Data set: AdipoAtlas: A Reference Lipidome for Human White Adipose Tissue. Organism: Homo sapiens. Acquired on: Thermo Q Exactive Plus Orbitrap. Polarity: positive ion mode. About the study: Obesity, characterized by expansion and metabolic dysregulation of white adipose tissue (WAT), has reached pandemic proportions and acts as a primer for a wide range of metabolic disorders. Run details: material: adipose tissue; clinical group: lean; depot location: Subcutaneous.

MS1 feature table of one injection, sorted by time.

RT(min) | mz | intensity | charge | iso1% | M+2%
37.35 | 158.027 | 3.0e7 | - | - | -
37.35 | 103.956 | 4.1e6 | - | - | -
37.36 | 141.000 | 8.7e6 | - | - | -
37.36 | 226.952 | 4.1e6 | - | - | -
37.38 | 214.085 | 2.0e6 | - | - | -
37.40 | 145.017 | 2.0e6 | - | - | -
37.42 | 159.011 | 2.0e6 | - | - | -
37.44 | 146.980 | 7.7e6 | - | - | -
37.44 | 103.956 | 4.8e6 | - | - | -
37.44 | 214.084 | 2.5e6 | - | - | -
37.45 | 144.982 | 1.7e7 | - | - | -
37.48 | 145.017 | 2.2e6 | - | - | -
37.53 | 214.095 | 2.4e6 | - | - | -
37.54 | 158.027 | 2.9e7 | - | - | -
37.54 | 141.000 | 8.8e6 | - | - | -
37.55 | 144.982 | 1.7e7 | - | - | -
37.55 | 146.980 | 7.9e6 | - | - | -
37.56 | 149.023 | 3.3e6 | - | - | -
37.56 | 164.013 | 2.1e6 | - | - | -
37.57 | 105.954 | 2.1e6 | - | - | -
37.59 | 146.980 | 7.8e6 | 1 | 6 | -
37.60 | 141.000 | 8.6e6 | - | - | -
37.61 | 214.084 | 2.5e6 | - | - | -
37.61 | 105.954 | 2.0e6 | - | - | -
37.63 | 141.000 | 8.8e6 | - | - | -
37.63 | 146.980 | 8.1e6 | - | - | -
37.63 | 103.956 | 4.5e6 | - | - | -
37.64 | 144.982 | 1.7e7 | - | - | -
37.65 | 226.952 | 4.5e6 | - | - | -
37.66 | 105.954 | 2.3e6 | - | - | -
37.67 | 164.013 | 2.2e6 | - | - | -
37.67 | 279.159 | 2.1e6 | - | - | -
37.68 | 158.027 | 2.8e7 | 1 | 7 | -
37.68 | 149.023 | 3.5e6 | - | - | -
37.71 | 103.956 | 4.5e6 | - | - | -
37.71 | 214.085 | 2.4e6 | - | - | -
37.72 | 141.000 | 8.6e6 | - | - | -
37.74 | 144.982 | 1.8e7 | - | - | -
37.75 | 214.084 | 2.6e6 | - | - | -
37.77 | 159.011 | 2.5e6 | - | - | -
37.77 | 199.189 | 2.4e6 | - | - | -
37.78 | 149.023 | 3.5e6 | - | - | -
37.81 | 158.027 | 2.8e7 | - | - | -
37.82 | 214.095 | 2.7e6 | 1 | 10 | -
37.86 | 103.956 | 4.3e6 | - | - | -
37.86 | 159.011 | 2.1e6 | - | - | -
37.86 | 146.980 | 8.2e6 | - | - | -
37.89 | 158.027 | 2.8e7 | - | - | -
37.89 | 141.000 | 8.7e6 | - | - | -
37.92 | 149.023 | 3.5e6 | - | - | -
37.93 | 214.085 | 2.5e6 | - | - | -
37.94 | 214.084 | 2.5e6 | - | - | -
37.95 | 158.027 | 2.9e7 | 1 | 7 | -
37.95 | 141.000 | 9.0e6 | - | - | -
37.95 | 146.980 | 8.3e6 | - | - | -
37.95 | 100.076 | 4.2e6 | - | - | -
37.95 | 105.954 | 2.2e6 | - | - | -
37.96 | 144.982 | 1.8e7 | - | - | -
37.98 | 159.011 | 2.4e6 | - | - | -
38.00 | 164.013 | 2.4e6 | - | - | -
38.06 | 164.013 | 2.2e6 | - | - | -
38.08 | 149.023 | 3.5e6 | - | - | -
38.09 | 226.952 | 4.3e6 | - | - | -
38.10 | 159.011 | 2.3e6 | - | - | -
38.11 | 100.076 | 4.4e6 | - | - | -
38.12 | 158.027 | 2.9e7 | - | - | -
38.12 | 103.956 | 5.0e6 | - | - | -
38.12 | 177.055 | 2.4e6 | - | - | -
38.12 | 141.000 | 9.4e6 | - | - | -
38.13 | 214.084 | 3.0e6 | - | - | -
38.14 | 214.095 | 2.7e6 | 1 | 10 | -
38.16 | 103.956 | 4.8e6 | - | - | -
38.16 | 105.954 | 2.4e6 | - | - | -
38.17 | 144.982 | 1.9e7 | - | - | -
38.17 | 146.980 | 8.4e6 | 1 | 6 | -
38.19 | 159.011 | 2.0e6 | - | - | -
38.21 | 214.085 | 2.8e6 | - | - | -
38.22 | 100.076 | 4.4e6 | - | - | -
38.23 | 214.095 | 2.5e6 | - | - | -
38.23 | 159.011 | 2.2e6 | - | - | -
38.24 | 141.000 | 8.5e6 | - | - | -
38.25 | 103.956 | 4.8e6 | - | - | -
38.25 | 105.954 | 2.4e6 | - | - | -
38.26 | 158.027 | 3.0e7 | - | - | -
38.27 | 144.982 | 1.9e7 | - | - | -
38.27 | 103.956 | 4.9e6 | - | - | -
38.31 | 100.076 | 4.5e6 | - | - | -
38.33 | 159.011 | 2.4e6 | - | - | -
38.33 | 145.017 | 2.4e6 | - | - | -
38.36 | 149.023 | 3.4e6 | - | - | -
38.38 | 214.085 | 2.6e6 | - | - | -
38.40 | 144.982 | 1.9e7 | 1 | 5 | 45
38.43 | 226.952 | 4.3e6 | - | - | -
38.43 | 214.085 | 2.4e6 | - | - | -
38.44 | 141.000 | 8.9e6 | - | - | -
38.45 | 158.027 | 2.8e7 | - | - | -
38.45 | 103.956 | 4.7e6 | - | - | -
38.46 | 214.084 | 2.7e6 | - | - | -
38.47 | 141.000 | 9.0e6 | - | - | -
38.47 | 146.980 | 8.4e6 | - | - | -
